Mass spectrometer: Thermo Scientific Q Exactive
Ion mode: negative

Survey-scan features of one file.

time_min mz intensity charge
4.60 187.051 1.1e5 -
4.63 205.062 3.8e5 1
4.63 241.039 6.8e4 -
4.73 219.176 3.9e5 1
4.75 109.041 1.6e5 -
4.75 237.003 4.1e4 -
4.80 343.499 3.9e4 -
4.85 158.046 2.2e5 -
4.87 283.084 4.6e4 -
4.90 335.125 1.9e5 -
4.92 371.102 8.2e4 -
4.92 242.177 4.0e4 -
4.95 184.062 8.0e4 -
4.95 305.115 5.5e4 -
4.95 132.057 4.0e4 -
4.97 514.285 3.8e4 -
5.17 196.064 3.7e4 -
5.34 173.004 1.4e5 -
5.43 919.508 4.2e4 -
5.48 838.340 3.9e4 -
5.51 702.503 4.5e4 -
5.56 917.511 4.5e4 -
5.56 675.669 3.7e4 -
5.58 301.108 8.7e4 -
5.58 703.502 5.1e4 -
5.58 623.330 3.8e4 -
5.65 729.005 4.3e4 -
5.68 945.343 5.5e4 -
5.68 586.664 5.1e4 -
5.70 799.344 4.5e4 -
5.70 698.663 3.8e4 -
5.73 759.500 4.1e4 -
5.75 371.102 8.0e4 -
5.75 876.005 5.2e4 -
5.77 349.997 4.2e4 -
5.77 925.012 3.8e4 -
5.80 626.993 7.0e4 -
5.80 757.505 5.9e4 -
5.80 924.346 4.3e4 -
5.80 495.662 4.2e4 -
5.80 942.681 4.1e4 -
5.82 335.125 1.5e5 -
5.82 821.005 4.2e4 -
5.82 691.339 4.0e4 -
5.85 678.332 6.0e4 -
5.85 892.008 4.1e4 -
5.85 838.341 3.7e4 -
5.92 534.324 5.1e4 -
5.92 333.110 4.5e4 -
5.94 978.683 3.9e4 -
5.97 70.965 6.3e4 -
5.97 764.008 4.7e4 -
5.97 639.001 4.7e4 -
5.97 919.508 4.1e4 -
5.99 254.971 4.5e4 -
6.02 728.006 5.9e4 -
6.02 943.347 4.7e4 -
6.02 180.947 4.0e4 -
6.04 589.993 3.7e4 -
6.09 549.331 4.6e4 -
6.11 693.670 4.1e4 -
6.14 981.345 6.1e4 -
6.14 728.672 6.0e4 -
6.14 498.658 4.6e4 -
6.14 769.334 4.4e4 -
6.16 604.331 6.6e4 -
6.18 621.002 1.0e5 -
6.18 355.485 6.7e4 -
6.18 947.008 6.3e4 -
6.18 248.080 5.7e4 -
6.18 804.669 5.5e4 -
6.18 890.510 4.7e4 -
6.18 89.997 3.8e4 -
6.21 642.996 8.0e4 -
6.21 929.007 6.0e4 -
6.21 704.500 5.8e4 -
6.21 729.005 5.1e4 -
6.21 593.501 5.0e4 -
6.21 205.040 4.8e4 -
6.21 608.326 4.8e4 -
6.21 931.261 3.8e4 -
6.23 227.087 7.8e4 -
6.23 820.339 6.6e4 -
6.23 691.340 6.3e4 -
6.23 838.340 6.2e4 -
6.23 656.670 5.9e4 -
6.23 533.660 5.6e4 -
6.23 758.503 5.1e4 -
6.23 876.006 4.8e4 -
6.26 756.505 6.0e4 -
6.26 585.999 4.9e4 -
6.28 749.002 6.2e4 -
6.28 467.982 3.9e4 -
6.28 136.040 3.7e4 -
6.30 589.992 5.8e4 -
6.33 499.324 5.3e4 -
6.33 323.012 4.5e4 -
6.35 732.667 7.5e4 -
6.35 696.998 4.9e4 -
6.40 108.046 1.3e5 -
6.40 113.055 4.7e4 -
6.42 161.047 7.4e4 -
6.42 677.999 5.7e4 -
6.42 497.992 4.9e4 -
6.42 129.050 3.8e4 -
6.45 106.041 3.1e5 -
6.45 393.278 1.1e5 -
6.45 639.001 5.8e4 -
6.45 981.344 5.7e4 -
6.45 755.506 5.3e4 -
6.45 676.001 4.9e4 -
6.45 207.044 4.8e4 -
6.47 945.511 6.5e4 -
6.47 187.039 5.7e4 -
6.47 463.488 4.6e4 -
6.47 171.056 4.1e4 -
6.49 118.041 3.1e5 -
6.49 494.484 5.1e4 -
6.49 978.016 3.9e4 -
6.52 293.176 1.4e5 -
6.52 786.003 1.0e5 -
6.52 372.304 8.3e4 -
6.52 625.328 6.3e4 -
6.52 179.094 6.0e4 -
6.52 152.035 5.9e4 -
6.52 424.992 4.4e4 -
6.54 800.008 1.0e5 -
6.54 749.668 6.8e4 -
6.54 693.669 6.5e4 -
6.54 219.141 6.2e4 -
6.54 644.327 5.6e4 -
6.54 656.671 5.3e4 -
6.54 763.342 4.7e4 -
6.54 202.058 4.5e4 -
6.57 215.071 9.1e4 -
6.57 622.665 7.7e4 -
6.57 943.347 5.8e4 -
6.57 919.507 4.9e4 -
6.57 358.480 4.6e4 -
6.57 329.153 4.5e4 -
6.59 183.061 2.7e5 -
6.59 137.083 1.2e5 -
6.59 221.042 7.7e4 -
6.61 173.072 4.9e4 -
6.64 74.024 1.0e5 -
6.64 500.655 5.9e4 -
6.64 89.043 4.9e4 -
6.64 269.213 4.3e4 -
6.66 165.078 2.9e5 -
6.66 203.052 1.8e5 -
6.66 430.317 6.6e4 -
6.66 499.989 6.5e4 -
6.66 929.006 5.4e4 -
6.66 534.325 5.0e4 -
6.66 250.145 5.0e4 -
6.66 134.895 4.3e4 -
6.69 251.115 6.6e4 -
6.69 218.934 6.0e4 -
6.73 220.031 1.5e5 -
6.73 495.663 7.2e4 -
6.73 639.002 6.3e4 -
6.73 143.071 3.9e4 -
6.76 620.003 6.0e4 -
6.76 379.491 4.7e4 -
6.78 696.332 9.4e4 -
6.78 566.999 7.1e4 -
6.80 221.053 5.4e4 -
6.85 766.005 1.2e5 -
6.85 296.617 9.0e4 -
6.85 447.985 7.9e4 -
6.85 179.035 4.9e4 -
6.85 676.003 4.4e4 -
6.88 604.998 1.0e5 -
6.88 947.008 8.9e4 -
6.88 838.339 7.6e4 -
6.88 511.999 5.8e4 -
6.88 947.342 4.1e4 -
6.90 551.994 2.9e5 -
6.90 241.031 1.7e5 -
6.90 243.028 6.7e4 -
6.92 839.504 9.6e4 -
6.92 392.985 9.4e4 -
6.92 70.965 9.0e4 -
6.92 149.024 8.8e4 -
6.92 143.028 8.7e4 -
6.92 141.030 8.5e4 -
6.92 171.056 6.6e4 -
6.95 785.670 1.8e5 -
6.95 678.332 1.3e5 -
6.95 141.029 1.3e5 -
6.95 70.965 1.2e5 -
6.95 677.666 1.2e5 -
6.95 143.027 1.2e5 -
6.95 675.003 1.0e5 -
6.95 72.963 9.7e4 -
6.95 87.999 9.7e4 -
6.95 196.064 9.0e4 -
6.95 252.055 8.2e4 -
6.95 392.319 8.0e4 -
6.95 357.482 7.4e4 -
